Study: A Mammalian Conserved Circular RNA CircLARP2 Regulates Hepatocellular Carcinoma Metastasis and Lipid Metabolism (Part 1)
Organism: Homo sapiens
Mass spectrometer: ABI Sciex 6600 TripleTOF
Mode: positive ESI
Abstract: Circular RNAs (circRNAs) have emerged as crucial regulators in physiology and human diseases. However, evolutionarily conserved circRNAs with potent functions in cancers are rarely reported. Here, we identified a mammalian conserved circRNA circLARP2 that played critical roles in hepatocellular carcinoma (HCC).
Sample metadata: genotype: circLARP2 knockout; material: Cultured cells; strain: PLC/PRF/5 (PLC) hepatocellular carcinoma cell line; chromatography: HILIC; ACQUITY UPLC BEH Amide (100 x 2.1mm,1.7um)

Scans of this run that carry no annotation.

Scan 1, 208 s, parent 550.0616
very strong (above 50% of base peak)	391.041; 177.043; 283.056; 336.065; 338.062; 444.052; 497.074
strong (20-50%)	99.110; 137.041; 221.078; 281.041; 336.037; 391.060; 490.122; 495.046

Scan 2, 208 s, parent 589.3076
very strong (above 50% of base peak)	589.316
strong (20-50%)	137.043
medium (5-20%)	277.067; 502.235

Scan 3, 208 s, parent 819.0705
very strong (above 50% of base peak)	499.047
strong (20-50%)	446.053; 501.045; 497.065; 444.067
medium (5-20%)	391.049; 393.050; 442.079; 444.097; 448.044; 495.056; 497.040; 501.020; 71.035; 391.072; 393.028; 393.061; 442.053; 446.024; 501.090; 554.048; 711.584

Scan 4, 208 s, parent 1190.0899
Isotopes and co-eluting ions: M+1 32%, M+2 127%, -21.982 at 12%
very strong (above 50% of base peak)	819.117; 868.039; 870.061; 872.072
strong (20-50%)	815.064; 817.043; 870.086; 870.111; 872.031; 923.118

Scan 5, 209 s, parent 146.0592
very strong (above 50% of base peak)	91.051; 110.033
strong (20-50%)	65.018; 67.031; 72.077; 94.037; 118.055; 119.031; 137.040

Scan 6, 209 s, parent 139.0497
very strong (above 50% of base peak)	58.065; 112.038

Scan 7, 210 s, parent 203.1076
very strong (above 50% of base peak)	100.022

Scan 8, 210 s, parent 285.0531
very strong (above 50% of base peak)	153.038
strong (20-50%)	136.013
medium (5-20%)	110.030; 57.027; 82.035; 98.989; 136.025

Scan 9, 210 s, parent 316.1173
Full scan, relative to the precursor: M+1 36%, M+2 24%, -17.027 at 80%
very strong (above 50% of base peak)	253.085

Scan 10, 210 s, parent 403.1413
very strong (above 50% of base peak)	385.134
strong (20-50%)	112.894; 243.075; 243.097

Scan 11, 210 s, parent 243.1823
very strong (above 50% of base peak)	104.104
weak (below 5%)	60.077

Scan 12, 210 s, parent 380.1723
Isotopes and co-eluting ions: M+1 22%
very strong (above 50% of base peak)	380.172
medium (5-20%)	230.118
weak (below 5%)	104.109; 137.043; 246.072

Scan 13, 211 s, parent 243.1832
very strong (above 50% of base peak)	104.106
weak (below 5%)	60.082; 58.066

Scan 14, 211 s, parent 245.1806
very strong (above 50% of base peak)	104.106
weak (below 5%)	86.096; 60.082; 105.109

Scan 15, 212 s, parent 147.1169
very strong (above 50% of base peak)	60.081; 84.086
strong (20-50%)	44.052; 45.037; 88.042; 147.116

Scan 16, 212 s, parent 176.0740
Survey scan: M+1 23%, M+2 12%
very strong (above 50% of base peak)	84.047
strong (20-50%)	58.991; 59.000; 61.007; 70.062; 71.063; 86.001

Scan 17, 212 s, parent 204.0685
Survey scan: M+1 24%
very strong (above 50% of base peak)	84.044; 61.012; 96.043
strong (20-50%)	56.045; 77.042; 85.026; 86.095; 109.022; 126.050; 138.048

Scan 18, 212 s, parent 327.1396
very strong (above 50% of base peak)	59.060
medium (5-20%)	137.043; 42.034

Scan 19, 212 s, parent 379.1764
very strong (above 50% of base peak)	379.178
strong (20-50%)	245.094
medium (5-20%)	59.061; 95.088; 151.061; 229.106; 243.075; 243.090; 244.081; 361.136

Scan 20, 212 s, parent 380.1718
very strong (above 50% of base peak)	137.041; 137.059; 151.057; 158.080; 172.121; 221.129; 230.109; 321.124
strong (20-50%)	60.083; 110.032; 120.083; 158.085; 158.100; 172.101; 179.057; 207.052; 230.133; 258.090; 258.108; 291.075; 321.094; 362.127

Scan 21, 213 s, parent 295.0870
very strong (above 50% of base peak)	137.046
weak (below 5%)	138.047; 267.066; 60.079; 94.037; 110.032; 113.036; 115.016; 116.013; 119.038; 165.042; 176.076; 267.091

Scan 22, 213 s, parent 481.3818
very strong (above 50% of base peak)	95.082; 137.051
strong (20-50%)	109.101; 137.040; 137.135; 184.067; 385.115; 463.092; 463.246

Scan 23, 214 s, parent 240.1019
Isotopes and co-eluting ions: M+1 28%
very strong (above 50% of base peak)	240.104
strong (20-50%)	212.071
medium (5-20%)	56.050

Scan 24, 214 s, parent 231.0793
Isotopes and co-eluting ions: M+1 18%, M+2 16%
very strong (above 50% of base peak)	58.997

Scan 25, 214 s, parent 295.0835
very strong (above 50% of base peak)	137.046
weak (below 5%)	59.047; 110.030; 138.043; 163.082; 231.059

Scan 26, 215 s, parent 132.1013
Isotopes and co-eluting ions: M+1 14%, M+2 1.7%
very strong (above 50% of base peak)	43.054

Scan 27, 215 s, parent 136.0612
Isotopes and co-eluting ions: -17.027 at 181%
very strong (above 50% of base peak)	119.035; 136.059; 109.008
strong (20-50%)	94.037

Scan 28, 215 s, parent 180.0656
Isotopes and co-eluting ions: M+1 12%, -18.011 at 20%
very strong (above 50% of base peak)	77.036; 105.031
medium (5-20%)	108.080
weak (below 5%)	51.019; 69.004; 79.053; 80.948

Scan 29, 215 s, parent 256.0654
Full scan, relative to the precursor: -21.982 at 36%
very strong (above 50% of base peak)	125.010; 84.039
strong (20-50%)	45.032; 72.084; 153.097

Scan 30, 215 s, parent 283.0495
very strong (above 50% of base peak)	122.055; 136.058; 137.040; 71.041
strong (20-50%)	133.054

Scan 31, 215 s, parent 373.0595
very strong (above 50% of base peak)	137.044

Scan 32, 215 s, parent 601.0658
very strong (above 50% of base peak)	601.516
strong (20-50%)	601.282

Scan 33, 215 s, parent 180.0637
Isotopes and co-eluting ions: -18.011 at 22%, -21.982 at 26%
very strong (above 50% of base peak)	77.037; 105.035
medium (5-20%)	106.059; 108.080
weak (below 5%)	51.023; 79.058; 82.062; 107.022; 108.092

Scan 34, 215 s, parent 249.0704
very strong (above 50% of base peak)	86.007
strong (20-50%)	80.949; 105.027; 116.013; 124.091; 128.036; 129.067; 146.024; 189.024

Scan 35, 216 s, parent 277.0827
very strong (above 50% of base peak)	88.022; 114.031; 174.060

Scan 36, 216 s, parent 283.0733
very strong (above 50% of base peak)	136.066; 122.061
strong (20-50%)	137.003
medium (5-20%)	71.038; 86.004; 122.051; 134.062; 151.092; 265.104

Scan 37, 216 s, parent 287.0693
very strong (above 50% of base peak)	71.038; 142.029; 166.035; 175.018; 199.075; 215.040

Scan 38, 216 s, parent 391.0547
very strong (above 50% of base peak)	137.048; 149.028; 177.034; 177.043
strong (20-50%)	57.070; 179.034; 196.071

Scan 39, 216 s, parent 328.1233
very strong (above 50% of base peak)	196.075; 60.055
strong (20-50%)	196.085; 97.031; 181.061

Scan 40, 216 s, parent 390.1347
very strong (above 50% of base peak)	209.063
strong (20-50%)	107.051; 119.054; 137.056; 147.046
medium (5-20%)	71.035; 137.066; 163.060; 181.063; 191.037; 208.065

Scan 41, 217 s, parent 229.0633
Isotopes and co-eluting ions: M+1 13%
very strong (above 50% of base peak)	126.031
strong (20-50%)	67.041; 70.070; 99.022; 165.071

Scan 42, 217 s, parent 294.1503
very strong (above 50% of base peak)	130.101; 137.041
strong (20-50%)	122.985; 136.054; 251.052

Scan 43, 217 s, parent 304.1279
very strong (above 50% of base peak)	188.069; 72.080
strong (20-50%)	146.058; 154.064; 201.093; 205.096; 286.108

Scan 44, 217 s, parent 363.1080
very strong (above 50% of base peak)	107.053; 235.058; 253.072

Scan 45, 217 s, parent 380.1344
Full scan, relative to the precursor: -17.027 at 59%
very strong (above 50% of base peak)	235.077; 271.091; 299.096; 307.089; 307.111
strong (20-50%)	86.093; 170.095; 216.090; 216.105; 253.069; 271.070; 298.052

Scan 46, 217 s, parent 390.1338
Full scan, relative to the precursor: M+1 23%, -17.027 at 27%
very strong (above 50% of base peak)	137.063; 107.051
strong (20-50%)	209.055; 167.054; 119.048
medium (5-20%)	91.055; 109.095; 147.041; 208.061

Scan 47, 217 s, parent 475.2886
very strong (above 50% of base peak)	183.143
strong (20-50%)	70.063; 120.077; 146.051; 209.059; 211.143; 265.147; 417.073; 457.087

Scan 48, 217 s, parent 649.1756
very strong (above 50% of base peak)	137.046
strong (20-50%)	327.087; 327.112; 467.110; 321.084; 467.137; 649.182

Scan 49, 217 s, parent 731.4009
very strong (above 50% of base peak)	71.036; 579.563; 605.057; 607.057

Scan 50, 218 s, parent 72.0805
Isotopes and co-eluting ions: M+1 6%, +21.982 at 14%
very strong (above 50% of base peak)	72.081
strong (20-50%)	42.034; 44.051; 56.051

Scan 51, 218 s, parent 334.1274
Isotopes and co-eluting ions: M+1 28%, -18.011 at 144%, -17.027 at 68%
very strong (above 50% of base peak)	86.091; 98.982; 132.076; 138.058; 169.067; 235.068

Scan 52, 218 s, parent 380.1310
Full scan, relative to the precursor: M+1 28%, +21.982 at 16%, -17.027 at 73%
very strong (above 50% of base peak)	271.098; 307.101; 235.071
strong (20-50%)	172.084; 216.103; 253.083
medium (5-20%)	170.093; 201.061; 207.067; 235.055; 263.069; 299.077; 307.076

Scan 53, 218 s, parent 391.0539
very strong (above 50% of base peak)	149.025; 71.038; 88.062; 107.051; 137.056; 149.014; 177.032; 177.052; 210.058
strong (20-50%)	105.084; 179.036

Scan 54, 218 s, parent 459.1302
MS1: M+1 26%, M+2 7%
very strong (above 50% of base peak)	137.043
weak (below 5%)	110.029; 138.045

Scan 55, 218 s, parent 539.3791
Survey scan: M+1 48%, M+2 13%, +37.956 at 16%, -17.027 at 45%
very strong (above 50% of base peak)	104.112; 539.375
strong (20-50%)	521.106; 137.040; 184.076; 421.086; 457.096; 475.116; 493.101

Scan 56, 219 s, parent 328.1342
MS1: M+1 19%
very strong (above 50% of base peak)	60.057
medium (5-20%)	196.081; 43.031; 73.031; 97.022; 115.040; 229.151

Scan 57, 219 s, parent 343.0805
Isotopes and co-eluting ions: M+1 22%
very strong (above 50% of base peak)	223.072; 224.068; 227.059; 237.057; 301.051

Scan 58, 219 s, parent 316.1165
very strong (above 50% of base peak)	96.041; 258.081
strong (20-50%)	96.049; 245.077; 270.094; 316.115; 86.092; 106.062; 134.060; 180.064; 211.071; 224.070; 235.073; 241.076; 243.094; 247.056; 253.083; 274.093

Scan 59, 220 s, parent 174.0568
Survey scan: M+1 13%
very strong (above 50% of base peak)	56.050; 61.010; 61.014; 72.080; 146.061
strong (20-50%)	130.060

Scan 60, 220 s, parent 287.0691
very strong (above 50% of base peak)	199.013; 181.006; 141.997; 166.031
strong (20-50%)	138.036; 140.020; 142.036
medium (5-20%)	69.033; 71.035; 98.004; 98.993; 109.055; 110.027; 124.998; 130.044; 137.995; 151.976; 153.007; 155.059; 165.067; 175.009; 181.014

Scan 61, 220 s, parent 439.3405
very strong (above 50% of base peak)	81.068; 99.044; 71.049; 71.088
strong (20-50%)	57.069; 99.053; 393.092; 395.284

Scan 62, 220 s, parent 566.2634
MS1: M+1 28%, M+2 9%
very strong (above 50% of base peak)	276.139; 120.078
strong (20-50%)	228.137; 376.185; 246.142; 165.101; 393.222; 321.129
medium (5-20%)	229.117; 183.111; 338.150; 146.061; 174.053; 259.102; 303.112; 359.173; 449.175; 548.245
weak (below 5%)	84.043; 101.064; 338.191; 421.183

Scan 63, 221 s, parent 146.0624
very strong (above 50% of base peak)	61.011; 72.084; 91.056; 128.046
strong (20-50%)	56.049; 58.992; 77.039; 146.066
